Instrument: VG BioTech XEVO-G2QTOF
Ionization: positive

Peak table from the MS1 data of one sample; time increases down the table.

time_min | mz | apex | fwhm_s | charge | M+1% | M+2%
10.46 | 284.913 | 3.6e2 | 1 | - | - | -
10.46 | 90.504 | 4.0e2 | 1 | - | - | -
10.47 | 186.981 | 5.0e2 | 1 | - | - | -
10.47 | 140.994 | 4.5e2 | 1 | - | - | -
10.47 | 182.960 | 4.2e2 | 1 | - | - | -
10.47 | 91.505 | 3.6e2 | 0 | - | - | -
10.48 | 284.912 | 4.5e2 | 2 | - | - | -
10.48 | 137.963 | 3.4e2 | 2 | - | - | -
10.49 | 178.990 | 4.2e2 | 4 | - | - | -
10.50 | 227.198 | 5.1e2 | 1 | - | - | -
10.50 | 186.982 | 6.2e2 | 1 | - | - | -
10.50 | 90.506 | 5.5e2 | 1 | - | - | -
10.51 | 223.988 | 7.4e2 | 5 | - | - | -
10.51 | 227.202 | 6.4e2 | 1 | - | - | -
10.51 | 186.978 | 4.6e2 | 1 | - | - | -
10.52 | 178.994 | 3.4e2 | 2 | - | - | -
10.52 | 140.999 | 3.8e2 | 1 | - | - | -
10.52 | 229.237 | 4.1e2 | 1 | - | - | -
10.52 | 227.199 | 7.5e2 | 1 | - | - | -
10.53 | 182.959 | 3.3e2 | 2 | - | - | -
10.53 | 90.507 | 5.6e2 | 3 | - | - | -
10.54 | 284.912 | 4.3e2 | 2 | - | - | -
10.54 | 110.021 | 4.1e2 | 3 | - | - | -
10.55 | 186.980 | 3.5e2 | 1 | - | - | -
10.55 | 182.963 | 5.6e2 | 2 | - | - | -
10.56 | 623.433 | 3.9e2 | 1 | - | - | -
10.56 | 140.996 | 4.7e2 | 2 | - | - | -
10.56 | 156.990 | 3.6e2 | 2 | - | - | -
10.56 | 641.430 | 8.1e2 | 1 | - | - | -
10.56 | 641.461 | 4.4e2 | 1 | - | - | -
10.58 | 178.994 | 4.9e2 | 2 | - | - | -
10.59 | 182.960 | 4.4e2 | 2 | - | - | -
10.59 | 283.270 | 3.5e2 | 1 | - | - | -
10.60 | 91.505 | 4.9e2 | 1 | - | - | -
10.60 | 223.986 | 7.5e2 | 1 | 1 | 18 | -
10.60 | 110.019 | 4.1e2 | 1 | - | - | -
10.60 | 156.990 | 3.7e2 | 1 | - | - | -
10.60 | 261.226 | 3.5e2 | 1 | - | - | -
10.61 | 353.270 | 3.6e2 | 1 | - | - | -
10.62 | 90.507 | 5.6e2 | 3 | - | - | -
